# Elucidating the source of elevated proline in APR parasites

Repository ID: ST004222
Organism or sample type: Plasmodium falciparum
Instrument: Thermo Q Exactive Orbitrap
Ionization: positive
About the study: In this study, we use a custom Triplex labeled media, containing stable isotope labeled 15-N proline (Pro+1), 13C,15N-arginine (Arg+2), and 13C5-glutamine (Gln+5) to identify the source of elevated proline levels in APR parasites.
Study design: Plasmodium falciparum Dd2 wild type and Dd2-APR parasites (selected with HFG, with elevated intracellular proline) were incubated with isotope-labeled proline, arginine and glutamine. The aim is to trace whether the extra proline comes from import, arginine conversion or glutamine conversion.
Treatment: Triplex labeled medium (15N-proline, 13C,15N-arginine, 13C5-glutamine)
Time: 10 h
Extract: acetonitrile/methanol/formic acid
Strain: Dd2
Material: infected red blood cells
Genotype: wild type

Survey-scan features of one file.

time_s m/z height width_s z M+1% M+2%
23 139.963 2.3e5 1 - - -
23 163.965 2.3e5 1 - - -
23 89.060 2.3e5 5 - - -
23 174.954 2.2e5 2 - - -
23 102.091 2.1e5 6 - - -
23 123.965 2.0e5 2 - - -
23 100.078 2.0e5 1 - - -
23 133.927 2.0e5 1 - - -
23 262.074 2.0e5 2 - - -
23 211.062 1.9e5 3 - - -
23 111.055 1.9e5 5 - - -
23 100.080 1.8e5 1 - - -
23 181.989 1.5e5 2 - - -
23 180.990 1.5e5 3 - - -
23 198.177 1.4e5 4 - - -
23 142.991 1.4e5 2 - - -
23 118.968 1.4e5 1 - - -
23 125.972 1.3e5 1 - - -
23 105.954 1.3e5 2 - - -
23 98.961 1.5e5 1 - - -
23 154.990 1.3e5 3 - - -
23 230.085 1.3e5 6 - - -
23 150.128 1.1e5 9 - - -
23 124.040 2.0e5 18 - - -
23 263.082 1.5e5 2 - - -
23 80.948 1.4e5 6 - - -
23 226.054 1.1e5 9 - - -
24 225.069 2.7e5 8 - - -
24 198.113 1.1e5 6 - - -
24 192.139 2.1e5 32 - - -
25 185.038 3.8e5 12 - - -
26 123.092 3.1e5 9 - - -
26 250.178 1.9e5 6 1 14 -
26 176.106 1.7e5 2 - - -
28 114.092 2.2e5 8 - - -
28 100.065 1.4e5 2 - - -
28 200.192 1.3e5 68 - - -
29 74.096 3.9e5 22 - - -
29 102.128 1.8e5 6 - - -
30 227.085 1.4e5 21 - - -
31 100.049 1.5e5 1 - - -
32 123.079 1.4e5 2 - - -
32 82.052 1.2e5 1 - - -
35 183.989 1.3e5 20 - - -
35 171.149 6.9e5 46 - - -
36 198.177 1.2e5 24 - - -
36 138.996 5.7e5 12 - - -
36 100.102 1.5e5 1 - - -
37 113.964 2.3e5 25 - - -
38 159.969 4.9e5 26 1 5 -
38 107.070 1.6e5 39 - - -
39 97.969 1.3e5 19 - - -
39 123.092 3.3e5 8 - - -
40 82.052 1.7e5 1 - - -
40 123.079 1.6e5 1 - - -
40 176.106 1.1e5 1 - - -
41 198.177 1.1e5 29 - - -
42 138.996 5.5e5 5 - - -
42 110.020 5.0e5 21 - - -
42 181.989 1.3e5 26 - - -
42 198.195 1.1e5 64 - - -
42 131.930 1.8e5 26 - - -
42 213.983 1.4e5 20 - - -
43 180.990 1.5e5 20 - - -
43 140.996 1.9e5 26 - - -
43 154.990 1.7e5 25 - - -
44 98.512 3.1e5 21 - - -
44 172.957 6.1e5 25 - - -
44 139.988 6.9e5 27 - - -
46 111.020 2.0e5 26 - - -
47 138.996 5.4e5 6 1 5 -
47 174.954 1.9e5 21 - - -
47 186.981 3.0e5 26 - - -
47 123.079 1.8e5 1 - - -
47 82.053 1.7e5 3 - - -
47 100.065 1.1e5 1 - - -
48 77.038 2.2e5 23 - - -
49 100.050 1.3e5 4 - - -
49 100.087 1.1e5 1 - - -
52 250.988 2.0e5 2 - - -
52 265.004 1.4e5 2 - - -
52 176.106 1.5e5 1 - - -
58 100.101 1.2e5 3 - - -
60 123.079 2.0e5 3 - - -
60 82.053 1.8e5 1 - - -
61 422.030 2.1e5 8 - - -
61 210.879 1.3e5 8 - - -
62 443.008 3.4e5 8 1 20 36
62 208.882 2.0e5 8 - - -
63 110.071 1.1e5 2 - - -
63 423.023 3.8e5 8 - - -
63 123.092 3.4e5 14 - - -
63 100.049 1.3e5 2 - - -
63 367.337 1.1e5 8 - - -
64 369.352 4.1e5 6 1 29 -
65 244.191 1.4e5 28 - - -
65 226.180 4.5e5 30 - - -
67 151.097 1.6e5 44 - - -
67 311.127 1.3e5 9 1 16 -
67 228.196 5.9e5 48 - - -
67 214.180 1.1e5 61 - - -
68 193.159 1.1e5 35 1 17 -
68 319.285 1.1e5 6 - - -
69 151.097 1.4e5 21 - - -
70 123.092 3.4e5 6 1 16 -
70 128.933 1.5e5 14 - - -
70 176.106 3.0e5 3 1 8 -
70 135.079 1.3e5 3 - - -
71 123.079 3.3e5 1 - - -
71 82.053 3.1e5 1 - - -
71 211.170 1.1e5 36 - - -
75 171.149 6.5e5 223 - - -
76 158.154 2.0e5 56 - - -
77 82.053 2.2e5 3 - - -
77 123.079 2.1e5 3 - - -
77 123.092 3.5e5 2 1 11 -
77 107.070 1.2e5 1 - - -
78 100.101 1.2e5 3 - - -
78 385.179 2.7e5 6 1 24 6
80 77.038 2.3e5 22 - - -
82 371.163 4.0e5 5 1 20 -
82 357.147 2.8e5 4 1 21 5
83 123.092 3.3e5 9 1 13 -
83 139.988 2.2e5 12 - - -
83 82.053 1.9e5 2 - - -
85 452.395 1.1e5 2 1 22 -
85 81.045 6.6e5 1 - - -
85 82.053 5.2e5 1 - - -
85 123.079 4.9e5 1 - - -
85 99.055 1.7e5 1 - - -
85 85.040 1.4e5 1 - - -
86 429.319 1.2e5 3 1 28 -
86 424.364 1.6e5 2 1 31 -
86 123.079 4.5e5 1 1 5 -
86 82.053 4.3e5 1 - - -
88 656.583 1.2e5 5 1 53 -
89 277.217 6.9e5 4 - - -
89 295.227 6.0e5 5 1 20 -
89 698.256 1.6e5 4 1 64 -
89 275.201 2.7e5 4 - - -
89 599.504 2.7e5 8 - - -
89 685.205 2.4e5 4 1 69 35
89 248.059 1.4e5 6 - - -
89 279.232 1.4e5 3 - - -
89 239.095 1.3e5 5 - - -
90 515.414 3.8e5 3 1 31 -
90 293.211 3.4e5 4 - - -
90 667.528 3.0e5 2 1 37 -
90 532.440 2.5e5 3 1 41 -
90 669.545 2.4e5 3 - - -
90 361.274 2.4e5 3 1 26 -
90 161.133 2.4e5 4 - - -
90 299.062 2.3e5 5 1 22 19
90 671.562 1.9e5 4 1 41 -
90 287.237 1.8e5 4 1 29 -
90 149.133 1.6e5 4 - - -
90 624.558 1.5e5 3 1 47 -
90 278.220 1.5e5 4 - - -
90 387.290 1.4e5 3 - - -
90 131.086 1.4e5 4 - - -
90 203.180 1.4e5 3 - - -
90 145.101 1.3e5 4 - - -
90 551.504 1.3e5 7 1 41 -
90 265.253 1.2e5 3 - - -
90 648.557 1.1e5 2 - - -
90 625.520 1.1e5 4 - - -
90 601.520 7.0e5 4 1 33 -
90 645.542 6.6e5 2 1 49 11
90 610.185 6.5e5 3 1 52 39
90 641.513 5.8e5 2 1 45 -
90 664.588 5.7e5 3 1 35 -
90 684.557 5.0e5 3 1 44 -
90 632.526 4.9e5 3 1 46 -
90 217.159 4.8e5 4 1 18 -
90 684.204 3.3e5 4 - - -
90 621.547 3.1e5 3 1 62 -
90 575.504 3.1e5 4 1 39 -
90 680.481 2.7e5 4 1 60 -
90 665.512 2.7e5 2 1 46 -
90 639.497 2.3e5 3 1 44 -
90 698.610 2.0e5 3 1 37 -
90 147.117 2.0e5 5 - - -
90 73.716 1.9e5 2 - - -
90 135.117 1.9e5 5 - - -
90 121.101 1.8e5 4 - - -
90 203.143 1.6e5 3 - - -
90 623.563 1.4e5 4 - - -
90 363.290 1.4e5 3 - - -
90 691.529 1.2e5 3 - - -
90 285.222 1.2e5 3 - - -
90 73.394 1.2e5 3 - - -
90 693.544 1.1e5 3 - - -
90 776.233 1.1e5 2 - - -
90 619.531 5.0e5 3 1 43 -
90 355.070 4.3e5 7 1 28 22
90 163.112 4.0e5 4 - - -
90 263.237 2.5e5 4 - - -
90 77.038 2.1e5 5 - - -
90 595.531 1.9e5 3 1 32 -
90 656.526 1.8e5 3 1 42 -
